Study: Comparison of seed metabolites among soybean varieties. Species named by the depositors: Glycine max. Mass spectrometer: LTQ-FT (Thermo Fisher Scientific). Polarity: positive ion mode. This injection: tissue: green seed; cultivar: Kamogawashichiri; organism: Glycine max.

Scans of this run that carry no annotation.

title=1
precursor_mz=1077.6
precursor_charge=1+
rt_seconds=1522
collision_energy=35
mz;Intensity
929.2;100
423.4;62
599.2;56
930.2;56
581.4;45
441.3;29
582.3;28
600.3;25
749.2;23
424.5;22
748.6;15
405.4;14
931.2;11
736.9;9
749.8;6
913.0;6
442.3;6
422.7;6
766.8;6
767.6;5
406.5;5
616.8;4
910.8;4
764.1;3
731.3;3
928.5;3

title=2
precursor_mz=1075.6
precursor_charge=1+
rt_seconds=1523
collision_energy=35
mz;Intensity
929.2;100
423.4;69
599.3;67
581.3;48
441.3;24
405.5;21
748.9;18
737.1;10
616.9;6
537.4;5
555.3;4
309.4;3

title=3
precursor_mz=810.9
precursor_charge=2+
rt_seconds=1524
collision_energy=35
mz;Intensity
736.7;100
679.9;40
680.6;38
737.6;21
1164.7;18
1165.6;15
722.8;14
788.2;13
665.9;11
666.5;10
1221.7;10
793.3;9
1065.5;7
727.7;6
1222.6;5
1066.7;5
789.0;5
728.6;4
1166.7;4
994.7;4
681.7;4
794.1;3
723.6;3
456.4;3
667.2;3

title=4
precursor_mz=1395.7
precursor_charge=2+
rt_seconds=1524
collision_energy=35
mz;Intensity
615.4;100
1313.9;48
597.4;44
439.1;23
1633.6;20
1223.5;20
957.6;20
894.9;19
745.6;16
527.5;15
1272.9;14
550.6;14
1065.1;14
1232.8;11
1794.5;10
859.1;10
1053.0;8
859.7;8
457.5;7
877.1;5
441.3;4
569.5;3

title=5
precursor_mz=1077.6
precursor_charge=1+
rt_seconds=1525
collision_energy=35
mz;Intensity
929.2;100
930.2;66
599.3;56
423.4;52
581.4;36
441.3;33
748.7;27
424.4;26
582.5;25
600.3;19
749.6;14
442.3;14
405.4;12
737.0;8
767.1;7
737.9;7
931.1;6
618.3;5
731.3;5
913.0;5
425.4;5
617.2;4
768.2;4
750.4;4
537.4;4
556.4;4
583.7;4
620.0;3

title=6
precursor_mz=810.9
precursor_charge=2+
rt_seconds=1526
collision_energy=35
mz;Intensity
736.7;100
680.1;62
737.6;23
1164.6;21
666.1;20
788.2;16
722.8;14
1165.7;12
681.1;10
793.2;9
1221.7;9
727.8;8
1065.6;8
1166.8;6
789.2;6
1222.7;5
994.6;4
995.6;3
723.5;3
1066.6;3

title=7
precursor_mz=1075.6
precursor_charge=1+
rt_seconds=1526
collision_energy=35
mz;Intensity
929.1;100
599.3;61
581.4;46
423.4;45
748.4;22
749.1;20
441.3;19
736.9;12
405.3;12
766.6;8
731.3;8
966.7;7
745.4;7
1009.3;5
449.0;5
598.7;5
605.1;4
365.4;4
763.0;4
644.4;4
501.6;3
421.1;3
597.4;3
760.5;3
555.3;3
305.1;3

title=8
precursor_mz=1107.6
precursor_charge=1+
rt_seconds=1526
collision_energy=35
mz;Intensity
615.2;100
597.4;51
421.4;41
957.5;33
974.0;24
581.0;24
945.2;23
457.4;22
974.8;18
930.5;17
588.6;17
599.4;17
669.0;16
956.5;16
439.3;15
424.4;11
950.1;11
1087.4;11
403.4;10
785.7;10
847.6;9
976.5;9
932.5;9
369.5;8
711.6;8
505.5;8
813.3;8
541.9;8

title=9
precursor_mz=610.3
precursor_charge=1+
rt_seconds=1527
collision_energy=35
mz;Intensity
397.3;100
448.3;100
577.4;25
398.4;24
449.3;24
195.1;16
365.3;15
436.3;13
368.4;11
578.4;8
396.4;6
366.4;6
236.2;5
395.3;5
450.3;5
592.3;4
399.4;3
196.2;3

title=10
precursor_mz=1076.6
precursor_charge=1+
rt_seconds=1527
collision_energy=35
mz;Intensity
929.1;100
423.4;99
599.2;72
581.5;69
930.2;41
736.8;33
441.2;29
748.7;21
580.9;20
811.4;18
424.3;18
600.3;16
405.6;16
781.0;16
582.3;13
617.0;10
442.1;7
483.6;7
749.4;6
605.0;6
727.4;6
913.2;6
406.5;5
750.2;5
899.2;5
713.4;5
407.5;4
551.0;4

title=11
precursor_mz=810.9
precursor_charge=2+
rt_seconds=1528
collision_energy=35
mz;Intensity
736.6;100
680.1;65
1164.6;24
737.6;21
666.1;21
681.1;18
1165.6;17
722.6;16
787.9;13
788.6;10
1065.6;10
1221.9;9
728.1;8
793.5;7
994.5;6
723.5;6
1066.6;5
308.3;5
1166.7;5
1222.7;5
792.8;5
657.8;3
1223.7;3

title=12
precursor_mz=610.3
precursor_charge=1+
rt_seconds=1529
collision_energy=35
mz;Intensity
397.3;100
448.3;99
449.3;29
398.4;24
577.4;24
195.1;15
436.2;14
368.3;14
396.6;13
365.2;12
578.3;8
236.3;7
366.4;7
437.3;4
450.3;4
592.4;4
399.5;3
224.3;3
579.4;3
174.2;3
395.4;3

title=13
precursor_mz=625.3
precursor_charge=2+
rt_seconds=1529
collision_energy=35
mz;Intensity
607.4;100
413.3;41
608.4;29
829.2;25
395.4;16
414.4;13
593.3;12
411.4;6
381.3;5
396.3;5
412.6;4
961.3;4
354.4;3

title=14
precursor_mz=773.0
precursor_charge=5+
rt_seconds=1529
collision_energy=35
mz;Intensity
941.7;100
929.5;23
942.4;23
753.6;13
930.3;8
943.0;5
937.8;5
934.6;5
905.6;4
754.3;4

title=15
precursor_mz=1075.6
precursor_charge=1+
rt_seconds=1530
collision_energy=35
mz;Intensity
599.5;100
423.4;82
441.3;73
954.3;65
405.5;58
581.4;55
995.3;50
929.4;41
748.7;41
453.6;36
411.6;29
927.5;23
440.4;22
363.2;22
1017.5;20
321.3;20
928.7;17
403.6;16
554.9;14
471.3;14
365.3;14
582.5;9
677.6;8
820.0;8
351.2;7
521.4;7
996.3;6
779.7;5

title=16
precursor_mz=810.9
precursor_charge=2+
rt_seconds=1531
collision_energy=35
mz;Intensity
736.6;100
680.1;59
737.7;18
1164.6;15
788.2;15
681.1;15
666.2;14
1165.6;12
723.2;11
1065.5;9
1221.6;8
1066.6;7
793.3;6
722.5;6
789.3;5
1222.6;5
794.1;4
308.3;3
994.6;3

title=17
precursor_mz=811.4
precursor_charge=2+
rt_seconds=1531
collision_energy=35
mz;Intensity
736.7;100
680.1;55
737.6;22
1164.6;17
788.2;16
681.1;15
1165.6;11
666.7;9
722.4;9
1065.6;9
723.1;8
665.9;7
1221.7;7
1222.7;6
793.6;5
994.5;5
1066.6;4
1166.7;4
794.2;4
792.9;3

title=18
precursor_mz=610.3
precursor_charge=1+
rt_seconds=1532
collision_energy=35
mz;Intensity
397.3;100
448.3;92
449.3;25
398.3;22
577.4;21
195.1;15
436.2;12
365.4;12
368.3;9
236.2;9
578.3;9
366.3;5
450.3;4
395.4;4
437.2;3
591.2;3

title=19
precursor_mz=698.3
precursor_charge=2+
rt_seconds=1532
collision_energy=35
mz;Intensity
815.1;100
540.4;47
680.5;46
575.4;36
813.2;26
975.4;25
285.0;24
619.5;23
518.1;21
662.0;21
365.3;20
677.9;20
536.5;18
498.3;17
278.6;17
631.3;16
667.0;15
471.9;14
533.4;14
660.3;14
436.5;13
227.3;12
681.6;12
651.5;11
393.1;11
561.2;10
271.1;8
385.3;8

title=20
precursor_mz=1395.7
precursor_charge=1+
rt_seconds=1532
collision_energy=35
mz;Intensity
615.5;100
457.4;62
597.2;56
1233.0;53
597.8;38
579.6;34
633.3;34
975.4;28
813.0;24
591.4;23
976.4;21
1244.9;19
895.1;19
421.5;18
632.4;17
942.8;17
539.7;16
579.0;15
1196.9;12
631.5;10
790.6;10
442.5;9
403.2;8
535.6;7
859.0;7
981.6;5
614.6;5

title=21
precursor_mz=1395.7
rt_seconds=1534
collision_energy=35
mz;Intensity
615.4;100
597.4;40
632.9;30
457.3;29
439.4;28
579.5;27
651.2;21
1233.1;11
1304.6;9
803.1;8
517.6;7
1107.4;7
1314.1;7
880.6;6
463.0;5
819.5;5
975.4;4
409.6;4
811.4;3

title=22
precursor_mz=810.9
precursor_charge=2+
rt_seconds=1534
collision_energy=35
mz;Intensity
736.7;100
680.1;54
1164.6;18
737.6;18
788.2;17
665.9;14
681.1;14
722.7;13
666.7;10
1165.6;9
793.2;9
1221.6;8
1222.7;6
1065.6;6
1066.6;5
728.1;5
994.7;5
789.2;5
1166.7;4
793.9;4
723.8;3

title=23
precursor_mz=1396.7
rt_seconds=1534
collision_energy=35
mz;Intensity
615.3;100
457.3;44
439.6;44
633.1;44
597.3;31
421.3;22
895.5;20
458.4;20
598.2;16
813.3;13
1314.0;13
579.4;12
1233.3;9
975.1;9
1107.1;8
1251.2;8
1234.0;7
1307.1;7
456.5;7
782.6;6
650.9;6
981.1;5
616.5;5
487.2;5
440.5;5
1070.8;4
771.1;4
1281.2;4

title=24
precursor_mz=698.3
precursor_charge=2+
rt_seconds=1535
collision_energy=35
mz;Intensity
809.8;100
617.6;44
681.3;43
536.6;40
679.3;36
526.3;34
599.8;27
302.4;27
611.4;27
431.5;23
607.4;21
412.3;19
668.5;17
285.1;15
603.3;14
529.4;14
661.9;14
280.2;13
578.3;13
271.2;13
643.0;11
654.7;11
512.6;10
357.2;8
597.0;5
517.3;5
645.7;5
534.8;4

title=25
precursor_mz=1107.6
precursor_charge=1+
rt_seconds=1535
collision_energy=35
mz;Intensity
615.2;100
421.4;93
597.2;61
439.4;58
457.3;39
945.1;30
765.1;20
381.2;19
571.5;14
729.3;14
423.4;10
581.5;9
441.6;9
379.5;8
579.6;8
598.8;8
747.0;8
633.4;8
589.1;7
638.4;7
553.4;6
365.3;6
354.3;6
666.7;6
896.5;6
438.7;5
992.5;5
399.7;5

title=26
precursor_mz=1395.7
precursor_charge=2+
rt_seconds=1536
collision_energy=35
mz;Intensity
615.5;100
1635.5;78
1654.2;66
421.4;61
439.4;43
1352.5;29
633.3;25
457.2;24
769.3;23
645.8;22
1306.6;22
894.8;21
579.1;21
1814.0;21
1233.5;20
975.4;19
597.5;18
841.3;15
744.8;14
475.7;12
433.5;10
535.6;9
487.5;7
411.7;7
747.3;6
1815.1;5
1253.8;4
711.3;4

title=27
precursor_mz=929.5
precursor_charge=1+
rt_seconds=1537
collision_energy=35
mz;Intensity
423.3;100
581.5;64
599.3;57
731.3;31
573.0;28
555.4;23
441.3;21
405.4;20
713.4;8
537.4;7
695.5;6
365.2;5
749.1;4
424.4;4
600.4;4
383.5;3

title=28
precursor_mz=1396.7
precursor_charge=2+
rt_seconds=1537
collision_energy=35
mz;Intensity
615.4;100
597.2;98
439.3;76
421.3;54
1232.7;49
633.4;48
457.4;44
616.3;42
1231.7;26
1253.9;20
1304.6;19
1309.7;18
956.8;17
1107.5;17
1248.6;17
1071.0;16
399.5;15
1050.4;14
571.4;12
607.2;10
551.7;10
570.6;9
1233.5;9
637.7;9
1313.7;9
405.1;8
813.8;8
885.1;8

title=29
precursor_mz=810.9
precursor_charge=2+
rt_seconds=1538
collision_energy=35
mz;Intensity
736.5;100
680.1;96
737.1;75
666.2;35
1164.6;34
788.2;27
1165.7;20
681.1;18
722.4;15
1065.5;14
723.1;14
1221.7;13
1222.6;10
727.7;10
793.7;9
994.6;7
738.2;7
1066.6;7
667.1;7
789.3;6
1166.8;5
792.9;5
439.3;5
1223.7;5
794.6;4
728.6;4
308.2;4
456.3;3

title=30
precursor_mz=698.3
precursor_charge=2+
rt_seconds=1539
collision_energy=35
mz;Intensity
942.1;100
353.3;89
682.3;89
681.4;88
553.8;85
380.4;79
652.1;73
504.2;72
534.7;71
253.8;71
413.1;68
537.3;65
305.2;58
396.8;55
664.7;51
524.5;50
1013.2;48
339.1;44
1185.4;40
285.0;40
543.3;39
249.1;37
680.4;37
882.3;35
608.0;33
464.5;29
309.4;29
280.6;29

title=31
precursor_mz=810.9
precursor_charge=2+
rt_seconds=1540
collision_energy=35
mz;Intensity
736.7;100
679.9;34
680.6;30
737.6;19
788.2;19
1164.7;19
666.0;16
1165.6;11
723.2;10
722.4;9
1065.6;8
1221.6;8
793.6;7
1222.6;6
789.1;5
994.6;5
1166.5;4
1066.6;4
681.6;4
671.1;3

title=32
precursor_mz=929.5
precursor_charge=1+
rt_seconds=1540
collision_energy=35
mz;Intensity
423.4;100
599.4;62
731.3;43
581.4;34
573.2;31
555.4;27
405.3;19
441.4;18
580.8;12
713.5;9
365.3;8
424.5;8
572.6;7
537.4;6
695.5;6
442.3;5
732.0;4
602.2;4
582.4;4
748.9;4
519.6;3
574.2;3

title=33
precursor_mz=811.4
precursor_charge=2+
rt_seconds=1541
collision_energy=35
mz;Intensity
736.6;100
680.6;34
679.9;31
737.6;19
1164.6;16
666.2;14
788.2;12
722.6;12
1165.6;11
1065.6;8
789.1;7
1222.6;7
1221.7;6
793.7;6
792.8;4
994.5;4
1166.7;4
727.7;4
1066.6;4
681.5;4
780.3;3

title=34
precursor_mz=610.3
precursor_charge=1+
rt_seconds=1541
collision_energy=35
mz;Intensity
397.2;100
448.3;91
398.3;24
577.5;23
449.3;21
195.1;17
436.3;13
365.3;11
368.3;10
236.2;7
366.2;5
578.4;5
434.3;4
395.2;4
174.1;4
399.5;4
450.3;3
437.3;3
592.4;3

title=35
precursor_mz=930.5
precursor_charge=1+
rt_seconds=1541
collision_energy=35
mz;Intensity
423.4;100
581.4;49
599.3;44
573.1;30
441.4;24
731.4;22
424.5;19
555.4;15
405.5;15
600.6;13
582.4;9
748.9;7
732.4;7
730.8;6
406.6;6
677.5;5
556.3;5
365.4;5
442.4;5
713.4;4
678.6;4
749.8;3
693.7;3

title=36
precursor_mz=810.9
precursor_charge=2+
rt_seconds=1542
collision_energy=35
mz;Intensity
736.7;100
679.9;32
680.6;30
1164.6;19
737.6;17
666.1;17
722.6;13
1165.6;13
793.6;11
788.6;11
787.9;9
1065.7;8
1221.6;7
1222.7;5
727.7;5
723.5;4
667.1;4
994.6;3

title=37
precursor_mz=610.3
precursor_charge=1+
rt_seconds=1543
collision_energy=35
mz;Intensity
448.3;100
397.3;97
398.3;26
577.4;24
449.3;19
195.1;18
365.3;16
436.2;14
368.2;12
578.4;10
236.2;7
399.4;5
366.3;5
396.3;5
395.3;4
434.3;4
450.2;4
224.3;3
591.1;3

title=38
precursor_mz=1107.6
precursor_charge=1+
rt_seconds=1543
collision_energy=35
mz;Intensity
615.2;100
579.3;52
597.5;47
945.1;45
421.5;37
423.5;33
457.3;30
439.3;30
765.0;29
598.7;21
1044.4;20
571.6;19
1078.8;18
960.6;17
1047.6;17
596.9;16
823.7;16
1049.9;16
948.8;15
561.3;14
381.2;11
992.1;11
355.1;10
609.7;10
435.8;10
393.7;9
611.7;9
732.8;8

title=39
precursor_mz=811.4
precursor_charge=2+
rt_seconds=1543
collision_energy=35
mz;Intensity
736.6;100
680.1;60
666.1;18
1164.6;18
737.4;18
788.2;17
1165.7;13
681.1;11
722.4;10
723.2;9
1221.7;9
793.7;8
1065.5;7
738.1;7
1066.5;5
727.7;5
1222.8;5
793.0;5
789.2;4
994.5;4
1166.8;3
667.4;3

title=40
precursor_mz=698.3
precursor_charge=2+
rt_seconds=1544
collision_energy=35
mz;Intensity
671.1;100
816.1;98
681.5;89
548.0;69
663.6;62
553.5;45
405.3;39
519.6;39
636.4;34
339.3;33
598.7;32
376.9;32
289.0;27
659.8;26
676.9;25
469.2;24
516.5;23
534.7;21
233.5;19
555.5;19
599.9;19
549.4;19
813.2;18
928.4;18
584.4;17
682.7;16
601.6;15
262.3;12

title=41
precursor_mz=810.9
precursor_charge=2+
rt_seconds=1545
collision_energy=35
mz;Intensity
736.7;100
680.6;33
679.9;32
788.3;15
737.7;14
1164.6;14
666.0;12
723.2;11
1165.6;11
1221.7;10
666.7;9
1065.6;9
793.7;8
1222.7;7
722.5;7
1066.6;5
727.8;5
994.6;4
681.7;4
728.8;4
789.2;3
1166.6;3
793.0;3

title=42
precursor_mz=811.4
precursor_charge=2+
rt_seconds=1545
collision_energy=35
mz;Intensity
736.6;100
680.1;61
737.6;19
722.7;18
1164.7;18
788.2;16
666.1;16
1165.8;11
1065.5;10
681.1;10
1221.7;10
793.3;9
1222.7;7
727.7;7
789.2;5
994.6;5
794.1;4
1166.7;4
723.7;3
667.1;3
1066.5;3

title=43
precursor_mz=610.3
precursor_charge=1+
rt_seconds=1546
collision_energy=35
mz;Intensity
397.2;100
448.3;85
577.3;22
449.3;22
398.3;21
195.1;13
436.1;12
365.2;11
578.4;8
368.3;7
236.2;7
366.2;5
592.4;4
434.4;4
591.3;3
174.2;3
450.3;3
224.2;3

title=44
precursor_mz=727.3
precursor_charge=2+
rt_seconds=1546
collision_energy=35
mz;Intensity
991.2;100
1123.3;26
331.0;18
1030.4;16
707.8;11
561.1;11
466.2;10
270.3;9
552.4;7
1122.6;7
437.6;6
413.6;6
597.8;5
479.1;5
660.5;5
529.3;5
431.4;5
283.1;4
309.7;4
461.1;4
934.9;4
706.8;4
246.3;4
692.3;3
483.2;3
609.3;3
511.3;3
674.1;3

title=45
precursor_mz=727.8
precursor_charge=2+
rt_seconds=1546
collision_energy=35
mz;Intensity
991.1;100
1123.0;47
992.1;24
330.9;20
990.1;12
1124.2;11
829.1;9
648.9;8
511.4;5
548.6;5
561.3;5
500.9;4
553.8;4
547.2;3

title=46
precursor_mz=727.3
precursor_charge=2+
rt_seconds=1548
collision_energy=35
mz;Intensity
991.1;100
1123.1;44
973.2;8
331.0;7
691.3;7
270.8;6
596.4;6
511.6;5
394.3;5
617.0;5
992.3;4
319.9;4
829.4;4
575.4;4
413.5;4
576.4;4
708.9;4
269.3;3
399.3;3
694.5;3

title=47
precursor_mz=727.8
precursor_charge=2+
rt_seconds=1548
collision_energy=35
mz;Intensity
991.2;100
1123.1;57
992.3;15
331.1;9
1124.2;8
649.3;5
990.5;4
270.7;4
667.1;4
829.0;3

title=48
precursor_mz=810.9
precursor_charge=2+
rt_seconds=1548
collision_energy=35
mz;Intensity
736.7;100
680.2;66
666.1;24
737.5;19
788.3;19
1164.6;16
1165.7;14
722.7;13
1221.6;7
793.7;7
1222.6;6
723.5;6
1065.6;6
667.1;5
994.5;4
1066.6;3

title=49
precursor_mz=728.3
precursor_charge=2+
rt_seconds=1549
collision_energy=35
mz;Intensity
991.1;100
1123.1;59
992.2;32
331.1;18
1124.1;15
990.4;12
1122.4;7
270.8;6
649.2;5

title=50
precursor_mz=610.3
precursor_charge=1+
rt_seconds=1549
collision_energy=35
mz;Intensity
397.2;100
448.3;93
398.3;27
449.4;25
577.3;22
195.1;15
368.4;12
365.3;11
436.3;11
578.4;8
236.2;7
450.3;5
399.5;4
348.2;4
366.3;3
174.2;3
395.4;3

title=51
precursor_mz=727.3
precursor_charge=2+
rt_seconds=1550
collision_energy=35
mz;Intensity
991.2;100
1123.0;50
330.9;13
990.5;10
270.8;5
649.1;3
